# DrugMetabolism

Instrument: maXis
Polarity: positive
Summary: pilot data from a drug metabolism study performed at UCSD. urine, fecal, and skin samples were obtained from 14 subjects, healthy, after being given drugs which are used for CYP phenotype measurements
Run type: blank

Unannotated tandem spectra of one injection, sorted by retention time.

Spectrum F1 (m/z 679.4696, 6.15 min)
DOMINANT: 365.1358. MAJOR: 337.1060. MINOR: 338.1095	366.1418	676.7773	677.1215	677.4449	677.7886. TRACE: 233.1753	322.2056	331.7358	380.2472	438.7928	467.3064.

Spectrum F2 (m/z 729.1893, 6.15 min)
DOMINANT: 117.0884	175.1312. MAJOR: 108.0851	137.1068	195.1473	233.1720	244.1661	447.2938. MINOR: 166.1248	186.1212	224.1716	291.2127	505.3359	685.4393.

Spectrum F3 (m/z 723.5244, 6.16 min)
DOMINANT: 117.0867	175.1316. MAJOR: 99.0755	101.0926	108.0824	166.1212	233.1731	291.2147. MINOR: 87.0375	137.1046	157.1221	195.1481	349.2617	607.3830.

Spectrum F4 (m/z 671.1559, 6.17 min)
DOMINANT: 117.0856	137.1045	166.1254	175.1301	215.1449	273.1917. MAJOR: 87.0396	99.0772	157.1198	195.1494	233.1698	244.1621	447.2931	505.3382.

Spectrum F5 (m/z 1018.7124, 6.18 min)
DOMINANT: 1018.7081. MINOR: 189.0889	253.1806	263.0454	302.2086	317.0076	337.1086	365.1368	622.0170	737.5159	837.3090	1014.2859	1016.2585	1016.7348.

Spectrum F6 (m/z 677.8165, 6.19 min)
DOMINANT: 365.1377. MAJOR: 337.1039. MINOR: 186.1225	338.1117	366.1408	438.2892. TRACE: 117.0869	247.8299	248.1664	267.1825	380.2324	387.2323	496.3310	496.8244.

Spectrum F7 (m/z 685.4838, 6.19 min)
DOMINANT: 186.1203	233.1732	337.1011	368.1338	438.7940	666.6486. MAJOR: 174.0726	175.1315	195.1420	371.1232	430.1856	447.2965	496.8160	574.9092.

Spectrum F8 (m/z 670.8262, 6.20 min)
DOMINANT: 166.1266	175.1332. MAJOR: 99.0775	108.0815	117.0857	137.1040	195.1475	195.8056	215.1465	224.1686	233.1720	447.3008	563.3740. MINOR: 667.7800.

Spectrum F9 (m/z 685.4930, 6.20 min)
DOMINANT: 137.1042	177.1193	224.1652	233.1770	331.2056	337.1065. MAJOR: 108.0779	117.0861	174.1201	175.1415	290.1609	338.1202	380.3029	680.4637.

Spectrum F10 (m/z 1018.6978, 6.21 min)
DOMINANT: 1018.7047. MINOR: 731.4645	1016.2290	1016.7606. TRACE: 233.1747	337.0986	407.0626	524.9923	572.6689	701.4937	995.0972	997.2767	1014.2125	1015.6827.

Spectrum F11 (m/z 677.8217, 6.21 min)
DOMINANT: 365.1347. MAJOR: 337.1062. MINOR: 302.2099	338.1057	366.1405. TRACE: 267.1771	273.1845	337.1472	438.2919	438.7847	496.3339	505.3344	554.3760	621.4216.

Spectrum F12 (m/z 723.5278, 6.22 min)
DOMINANT: 117.0883	175.1294. MAJOR: 108.0813	115.0732	137.1045	166.1247	233.1740. MINOR: 99.0741	101.0908	176.1328	224.1673	291.2198	337.1044	349.2546.

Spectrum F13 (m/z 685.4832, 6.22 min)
DOMINANT: 175.1328	233.0700	261.1349	267.1714	338.1171	349.2518	679.5602. MAJOR: 108.0757	286.8595	305.8789	563.3789	622.9951	667.0877	667.5089.

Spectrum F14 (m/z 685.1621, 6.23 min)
DOMINANT: 175.1318	194.1122	233.1699	247.8301	342.2195	365.1450. MAJOR: 117.0900	193.7761	310.1963	366.1457	366.1837	407.2559	598.9039	646.5750.

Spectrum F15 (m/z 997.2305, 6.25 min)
DOMINANT: 175.1318	233.1752	291.2167. MAJOR: 101.0923	117.0867	166.1258	195.1482	204.1570	320.2392	337.1040	599.4343. MINOR: 99.0780	215.1642	262.1967.

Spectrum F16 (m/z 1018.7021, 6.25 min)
DOMINANT: 1018.7060. MINOR: 737.5037	1016.2236	1016.7242. TRACE: 165.1161	329.2701	351.1844	375.1906	439.0484	487.0383	681.4788	690.4698	793.5410	851.1734.

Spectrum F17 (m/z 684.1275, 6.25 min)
DOMINANT: 99.0778	337.1034	365.1346	366.1377. MAJOR: 115.0694	157.1000	157.1204	175.1289	215.1427	233.1743	338.1089	351.2213	367.1461	563.3831.

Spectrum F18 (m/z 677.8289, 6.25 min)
DOMINANT: 365.1356. MAJOR: 337.1044. MINOR: 186.1224	215.1432	247.8298	273.1834	338.1075	366.1393	438.7863	447.2990	467.3032. TRACE: 81.0262	244.1709	305.8685.

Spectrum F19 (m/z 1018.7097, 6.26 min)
DOMINANT: 1018.7053. MINOR: 234.1750	245.1738	331.2285	447.2874. TRACE: 117.0867	228.1094	267.0092	273.1883	389.2555	853.5781	971.6606	977.9058	1016.7329.

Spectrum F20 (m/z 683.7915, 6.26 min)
DOMINANT: 365.1346	366.1414. MAJOR: 117.0882	267.1731	337.1051	367.1455. MINOR: 99.0755	157.1093	338.1092	389.2497	495.3241	526.3526	563.3747	679.4581.

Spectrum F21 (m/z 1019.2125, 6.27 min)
DOMINANT: 1019.2090. MINOR: 679.4641	1016.2193	1017.7029. TRACE: 186.1196	264.1890	338.1093	352.9713	389.2736	534.8524	980.8893	1016.7297	1016.7963	1017.2292.

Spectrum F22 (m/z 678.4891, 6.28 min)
DOMINANT: 365.1361. MAJOR: 337.1046. MINOR: 233.1754	247.8290	267.1766	366.1399	380.2456	409.2653	409.7711	438.2931	438.7862	467.3099	467.8107	496.3329.

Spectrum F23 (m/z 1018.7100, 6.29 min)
DOMINANT: 1018.7054. MINOR: 1016.1866	1016.7350. TRACE: 117.0869	175.1278	206.1397	244.1680	368.2955	534.8688	563.3848	737.5099	741.8752	970.0699	972.7122.

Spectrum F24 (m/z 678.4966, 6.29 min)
DOMINANT: 365.1353. MAJOR: 337.1040	366.1414. MINOR: 157.1196	186.1203	247.8314	248.1670	338.1091	380.2415	409.2629	467.3044	496.3291	505.3311	583.3925.

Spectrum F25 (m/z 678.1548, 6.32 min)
DOMINANT: 365.1372. MAJOR: 337.1045	366.1380. MINOR: 117.0865	186.1230	305.8700	389.2478	409.2663	438.2831	447.2985	467.3110	496.3286	525.3498	663.4542.

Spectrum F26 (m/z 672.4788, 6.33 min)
DOMINANT: 117.0862	166.1250	175.1319	233.1734. MAJOR: 99.0766	101.0919	108.0814	137.1037	195.1463	195.8047	215.1483	273.1883	447.2962	621.4229.

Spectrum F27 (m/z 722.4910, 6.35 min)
DOMINANT: 663.4528. MAJOR: 551.3282	607.3920	664.4586. MINOR: 117.0877	175.1309	233.1769	439.2038	495.2696	496.2713	552.3372	608.3929	665.4631	685.4347.

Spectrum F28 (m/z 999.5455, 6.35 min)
DOMINANT: 337.1049. MINOR: 115.0716	117.0869	157.1248	175.1301	233.1734	262.2004	291.2161	338.1109	685.4341	686.4373. TRACE: 87.0381	291.7233	349.2571.

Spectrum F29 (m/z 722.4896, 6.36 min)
DOMINANT: 663.4529. MAJOR: 607.3900	664.4550. MINOR: 117.0874	175.1296	439.2046	495.2660	551.3297	552.3330	608.3907	665.4614	685.4364. TRACE: 496.2606	686.4414.

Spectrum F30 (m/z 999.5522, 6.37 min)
DOMINANT: 337.1035. MINOR: 117.0879	175.1319	233.1735	291.2162	338.1081	685.4453	686.4377. TRACE: 101.0933	108.0818	137.1058	204.1529	262.1970	339.1119.

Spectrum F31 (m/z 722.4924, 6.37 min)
DOMINANT: 663.4553. MAJOR: 607.3918	664.4571. MINOR: 495.2676	551.3295	552.3310	608.3950	665.4611	685.4338. TRACE: 117.0875	175.1315	383.1414	439.2031	686.4343.

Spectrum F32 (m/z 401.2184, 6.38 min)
DOMINANT: 352.6787. MAJOR: 353.6744. MINOR: 149.0649	271.1099	346.9950	353.1826	354.1768	354.6743	368.8645	378.0061	389.7097	389.7315	397.9897	399.3099.

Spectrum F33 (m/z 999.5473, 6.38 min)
DOMINANT: 337.1050. MINOR: 175.1318	233.1733	262.2001	291.2202	338.1075	685.4368	686.4404. TRACE: 137.1000	157.1218	159.1325	425.3109	541.3915	715.5182.

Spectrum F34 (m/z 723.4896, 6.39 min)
DOMINANT: 663.4548. MAJOR: 607.3917	664.4570. MINOR: 439.2025	495.2645	496.2686	551.3288	552.3318	608.3971	665.4600	685.4349	686.4416. TRACE: 175.1320	383.1422.

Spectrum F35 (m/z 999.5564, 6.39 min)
DOMINANT: 337.1048. MAJOR: 685.4345. MINOR: 117.0871	175.1312	204.1503	233.1740	262.1947	291.2154	338.1089	686.4402. TRACE: 157.1192	166.1254	224.1660	231.1620.

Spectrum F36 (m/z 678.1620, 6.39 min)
DOMINANT: 365.1371. MAJOR: 337.1031. MINOR: 117.0876	247.8287	366.1442	380.2503	389.2520	400.2598	409.7655	438.2907	467.3122	496.8300	525.3546	663.4554.

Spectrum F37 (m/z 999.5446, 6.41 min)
DOMINANT: 337.1052. MINOR: 115.0702	117.0882	157.1179	175.1309	233.1733	262.1954	291.2204	338.1080	685.4401	686.4392. TRACE: 101.0899	339.1083	687.4471.

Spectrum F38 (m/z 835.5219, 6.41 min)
DOMINANT: 173.0760. MAJOR: 233.1806. MINOR: 108.0877	117.0871	137.1060	174.0784	175.0740	214.1321	261.1340	311.8729	381.2492	420.7168	583.3958	685.4439.

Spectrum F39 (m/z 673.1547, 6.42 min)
DOMINANT: 99.0771	108.0821	117.0863	137.1042	175.1316	215.1517	233.1746	447.2920. MAJOR: 81.0269	115.0722	166.1259	195.1490	389.2562	505.3366.

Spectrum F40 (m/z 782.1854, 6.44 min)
DOMINANT: 782.1901. MAJOR: 663.4485. MINOR: 117.0862	273.1863	302.2092	337.0991	355.0667	355.0942	356.0731	359.0333	371.1170	372.1101	373.0960	376.2250.

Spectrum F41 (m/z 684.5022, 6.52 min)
DOMINANT: 108.0828	115.0706	117.0875	137.1020	175.1334	233.1758	337.1046	367.1433. MAJOR: 87.0399	166.1256	365.1386	366.1321	681.5514	681.9903.

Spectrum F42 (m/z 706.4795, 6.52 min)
DOMINANT: 365.1349. MAJOR: 366.1390. MINOR: 117.0862	706.4846. TRACE: 108.0811	175.1240	244.1656	289.2003	337.1046	366.0443	409.2586	413.3861	416.2718	662.5532.

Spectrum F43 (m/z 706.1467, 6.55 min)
DOMINANT: 365.1343. MAJOR: 706.1477. MINOR: 117.0826	215.1442	221.1498	233.1726	252.1842	305.8717	366.1430	444.2545	448.3076	689.0361. TRACE: 108.0791	389.2521.

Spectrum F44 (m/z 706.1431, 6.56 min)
DOMINANT: 365.1375. MAJOR: 706.1422. MINOR: 117.0860	175.1275	234.1545	306.2092	366.1086	366.1370	381.8052	443.7365	467.3122	679.9581	704.5016. TRACE: 380.2409.

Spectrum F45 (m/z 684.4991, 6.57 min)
DOMINANT: 117.0872	337.1068	367.1412. MAJOR: 108.0832	115.0696	116.0782	175.1332	195.1428	267.1780	291.1581	365.1346	366.1437	367.2664	682.6498.

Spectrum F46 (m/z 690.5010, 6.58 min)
DOMINANT: 686.8080	687.1331. MAJOR: 115.0715	175.1281	186.1241	195.8051	233.1705	563.3654	687.4743	687.8079. MINOR: 244.1632	389.2448	603.8698	688.4724.

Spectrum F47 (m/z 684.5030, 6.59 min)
DOMINANT: 117.0872. MAJOR: 108.0833	115.0725	137.1031	166.1266	175.1322	233.1725	337.1058	366.1385. MINOR: 87.0405	99.0767	157.1212	204.1505	291.2173.

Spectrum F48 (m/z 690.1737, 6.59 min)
DOMINANT: 687.1313	687.4774. MAJOR: 99.0757	108.0822	117.0859	166.1264	175.1316	233.1710	686.8023	687.8019. MINOR: 157.1207	186.1268	195.1481	688.1362.

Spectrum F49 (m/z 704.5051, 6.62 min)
DOMINANT: 365.1385. MINOR: 117.0890	155.0508	175.1354	186.1224	231.7885	233.1729	233.7914	328.1819	366.1410	409.2672	438.2883	554.3901	701.3763.

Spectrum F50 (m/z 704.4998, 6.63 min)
DOMINANT: 365.1381. MINOR: 115.0706	117.0896	175.1317	217.1021	233.1686	267.1761	366.1442	367.1418	467.8127	630.7574	661.3884	701.4354. TRACE: 176.9943.

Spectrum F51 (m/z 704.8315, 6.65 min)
DOMINANT: 365.1357. MINOR: 115.0690	117.0880	166.1280	175.1329	213.1191	231.1123	366.1371	409.2627. TRACE: 262.1407	371.2675	380.2507	662.7085	667.1575.

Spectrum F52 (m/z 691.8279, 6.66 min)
DOMINANT: 117.0881	166.1287	175.1324. MAJOR: 99.0757	108.0815	137.1061	195.1464	195.8022	215.1507	233.1753	244.1637	273.1886	505.3327. MINOR: 115.0728.

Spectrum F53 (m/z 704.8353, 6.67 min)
DOMINANT: 365.1368. MINOR: 99.0772	108.0849	117.0874	175.1387	195.1486	273.1860	357.1976	366.1430	447.2961	704.8350. TRACE: 340.1254	612.3995	645.3933.

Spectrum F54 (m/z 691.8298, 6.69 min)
DOMINANT: 175.1314. MAJOR: 115.0715	117.0882	137.1046	166.1268	186.1257	215.1466	233.1713. MINOR: 195.1507	224.1721	273.1828	291.2188	447.2890	448.2999.

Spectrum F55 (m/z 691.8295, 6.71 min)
DOMINANT: 108.0833	117.0882	166.1260	175.1308	215.1466	233.1729. MAJOR: 87.0398	101.0910	115.0716	137.1051	186.1231	195.1456	195.8026	206.1409.

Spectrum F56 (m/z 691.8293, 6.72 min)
DOMINANT: 117.0866	233.1747. MAJOR: 99.0748	108.0844	115.0705	157.1216	166.1254	175.1336	186.1220	195.8013	215.1510	273.1802	505.3317. MINOR: 195.1474.

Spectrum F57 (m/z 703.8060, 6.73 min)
DOMINANT: 365.1387. MAJOR: 175.1325	363.9100. MINOR: 101.0910	117.0904	273.1861	302.7091	331.2307	337.1089	366.1453	389.2481	409.7699	438.2986	661.1931.

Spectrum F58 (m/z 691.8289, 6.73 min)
DOMINANT: 108.0805	117.0865	137.1037	166.1255	175.1308. MAJOR: 87.0389	99.0765	157.1201	195.8030	215.1474	233.1731	273.1907	505.3354	679.4590.

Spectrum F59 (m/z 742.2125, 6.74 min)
DOMINANT: 117.0878	175.1298. MAJOR: 87.0362	108.0818	157.1165	166.1288	233.1743	291.2233. MINOR: 115.0712	137.1023	176.1320	204.1513	349.2640	407.2966.

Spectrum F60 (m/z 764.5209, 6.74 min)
DOMINANT: 764.5258. MAJOR: 762.8732. MINOR: 117.0905	175.1299	213.0099	233.1742	273.1794	291.2166	408.2494	467.3051	706.1570	706.8193	707.1543	762.5417.

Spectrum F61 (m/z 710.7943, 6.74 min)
DOMINANT: 365.1363	707.1539. MAJOR: 366.1376	706.8107	707.4930. MINOR: 99.0784	157.1242	175.1310	215.1395	273.1791	447.2901	505.3185	706.7218	707.8201.

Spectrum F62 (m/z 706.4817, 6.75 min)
DOMINANT: 706.4822. MAJOR: 365.1369. MINOR: 117.0875	137.1015	175.1293	291.2162	366.1422	409.2670	447.2927	496.3294	704.8198. TRACE: 367.1383	389.2788	704.4974.

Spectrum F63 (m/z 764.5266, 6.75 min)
DOMINANT: 764.5177. MINOR: 117.0850	149.0535	159.1333	175.1282	349.2611	356.2119	409.2621	421.2353	667.7651	706.8075	708.5702	715.4130	762.8700.

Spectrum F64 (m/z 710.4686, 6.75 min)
DOMINANT: 365.1351	706.8176	707.1541. MAJOR: 706.4846. MINOR: 207.0149	213.1158	366.1384	563.3743	564.3830	621.4133	680.4529	707.4894. TRACE: 108.0816	708.1347.

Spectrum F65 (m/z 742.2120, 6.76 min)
DOMINANT: 117.0878	175.1307	233.1717. MAJOR: 99.0728	101.0933	108.0811	115.0735	166.1251	176.1361	204.1518	291.2197. MINOR: 262.1987	657.4803	715.5203.

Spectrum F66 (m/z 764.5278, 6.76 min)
DOMINANT: 764.5266. MAJOR: 117.0873	175.1336. MINOR: 99.0747	222.1600	311.8840	408.2551	436.7894	445.2520	599.3164	632.9527	706.4740	762.5441	762.8684.

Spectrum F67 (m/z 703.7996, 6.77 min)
DOMINANT: 365.1364. MINOR: 101.0935	108.0828	117.0880	175.1294	195.1455	325.8846	366.1400	367.2697	380.2440	389.2525	447.2894	525.3476	699.4888.

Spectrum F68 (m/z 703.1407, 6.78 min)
DOMINANT: 365.1360. MAJOR: 117.0862	175.1315	410.2748	496.8290. MINOR: 177.1191	203.0934	247.8267	325.2185	438.7855	439.2826	467.3141	583.8842	679.4583.

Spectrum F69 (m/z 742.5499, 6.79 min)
DOMINANT: 117.0860	175.1306. MAJOR: 108.0811	137.1038	233.1739	291.2121. MINOR: 99.0768	115.0721	159.1376	166.1264	204.1531	224.1745	262.1925	407.2953.

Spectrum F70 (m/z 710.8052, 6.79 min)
DOMINANT: 365.1332	707.1573. MAJOR: 366.1393	706.8191	707.4811. MINOR: 115.0729	117.0855	175.1336	186.1214	195.1507	204.1508	233.1758	291.2129	707.8138.

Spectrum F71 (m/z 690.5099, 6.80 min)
DOMINANT: 108.0826	117.0873	137.1042	166.1267	175.1300	195.1482	447.2914. MAJOR: 99.0751	215.1492	233.1749	273.1921	389.2503	563.3796	679.4609.

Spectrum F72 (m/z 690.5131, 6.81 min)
DOMINANT: 108.0826	137.1030	175.1316	233.1763. MAJOR: 117.0875	157.1193	166.1248	186.1201	195.1483	195.8024	215.1441	273.1865	505.3298	621.4156.

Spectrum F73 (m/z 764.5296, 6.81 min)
DOMINANT: 764.5262. MINOR: 99.0765	108.0823	117.0876	175.1308	233.1720	283.2659	409.2611	421.2465	438.7915	467.3005	554.3920	564.3703	761.5887.

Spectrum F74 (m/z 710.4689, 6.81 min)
DOMINANT: 365.1347	706.8166. MAJOR: 706.4805	707.1494. MINOR: 244.1631	366.1447	389.2536	707.4794	707.8145	710.4638. TRACE: 99.0732	173.1162	175.1301	563.3730.

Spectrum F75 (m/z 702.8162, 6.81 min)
DOMINANT: 117.0896	365.1331	380.2475	467.3151. MAJOR: 175.1339	247.8338	267.1889	273.1867	409.2681	438.2921	438.7901	447.2906	496.3329	679.4596.

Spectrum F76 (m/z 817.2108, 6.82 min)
DOMINANT: 355.0672. MAJOR: 239.0929	299.0598	300.0572	337.1063	356.0732	429.0822	813.6429. MINOR: 167.0532	225.0422	345.9725	357.0743	433.0550	525.3570.

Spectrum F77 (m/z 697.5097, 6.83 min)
DOMINANT: 496.3301. MAJOR: 99.0758	186.1219	273.1874	409.2680	438.2896	438.7865	447.2996	467.3122	467.8136	583.3959	612.4124	679.4641. MINOR: 247.8306.

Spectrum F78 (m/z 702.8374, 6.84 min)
DOMINANT: 365.1362. MAJOR: 117.0860	175.1305	267.1741	380.2472	438.2892	467.3072	554.8735. MINOR: 99.0771	186.1179	247.8315	267.8422	447.2885	496.3193.

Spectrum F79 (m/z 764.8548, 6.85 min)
DOMINANT: 764.8557. MAJOR: 467.3088. MINOR: 87.0416	115.0721	166.1208	175.1313	224.1646	233.1742	286.8604	525.3520	706.1456	762.5352	762.8745	763.1996.

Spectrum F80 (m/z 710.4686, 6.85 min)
DOMINANT: 365.1375	706.8214	707.1490. MAJOR: 706.4797	707.4802. MINOR: 87.0396	108.0804	117.0879	166.1232	175.1304	195.1436	366.1425	621.4266	707.8295.

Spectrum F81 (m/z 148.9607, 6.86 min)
DOMINANT: 129.9405	148.9616.

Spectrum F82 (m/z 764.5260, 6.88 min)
DOMINANT: 764.5237. MINOR: 99.0753	101.0921	108.0828	166.1231	175.1320	233.1667	244.1630	438.2845	467.3095	496.3321	554.3713	706.1464	762.5337.

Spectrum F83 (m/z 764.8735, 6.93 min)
DOMINANT: 117.0858	137.1030	157.1228	283.2549	300.1278	389.2457	612.9174	762.8755	763.2126. MAJOR: 75.0414	175.0863	233.1129	707.4002	717.7991.

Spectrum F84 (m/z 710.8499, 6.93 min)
DOMINANT: 365.1361. MAJOR: 366.1361	707.1503. MINOR: 87.0409	175.1332	224.1757	337.1042	367.1385	447.3021	563.3826	706.4581	706.8124	707.4873	707.8187.

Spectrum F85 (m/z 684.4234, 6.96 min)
DOMINANT: 117.0872	175.1310. MAJOR: 115.0716	137.1038	195.1505	233.1745	366.1404	367.2711	625.3720	626.3904. MINOR: 157.1183	166.1227	204.1537	681.5637.

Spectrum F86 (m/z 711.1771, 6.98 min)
DOMINANT: 365.1358. MAJOR: 366.1446. MINOR: 117.0858	137.1046	166.1241	175.1351	234.1757	248.1135	273.1841	313.1963	367.1479	375.9547	707.5663	708.5797.

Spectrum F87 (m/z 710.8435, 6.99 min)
DOMINANT: 365.1344. MAJOR: 366.1397. MINOR: 99.0765	108.0789	137.1053	175.1357	185.1140	233.1673	273.1815	706.8250	707.1569	707.4774	707.5746	708.6091.

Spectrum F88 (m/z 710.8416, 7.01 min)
DOMINANT: 365.1358. MAJOR: 366.1376. MINOR: 117.0867	137.1061	157.1273	175.1279	215.1377	302.7098	331.2259	337.1042	367.1451	706.8497	707.1342	707.6139.

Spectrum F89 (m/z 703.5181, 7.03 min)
DOMINANT: 117.0859	365.1363. MAJOR: 137.1061	157.1211	366.1346. MINOR: 87.0381	115.0706	175.1253	175.1570	179.1145	233.1776	247.8294	291.2119	545.3699.

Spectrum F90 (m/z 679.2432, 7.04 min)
DOMINANT: 365.1374. MAJOR: 337.1049. MINOR: 338.1086	366.1378. TRACE: 117.0860	283.2611	338.0569	367.1376	369.1911	415.0638	663.4465.

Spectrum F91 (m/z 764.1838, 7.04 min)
DOMINANT: 764.1907. MAJOR: 117.0889. MINOR: 99.0757	166.1326	287.1817	325.2318	365.0599	483.3496	496.3159	597.3106	603.4468	621.4131	680.4557	736.4588.
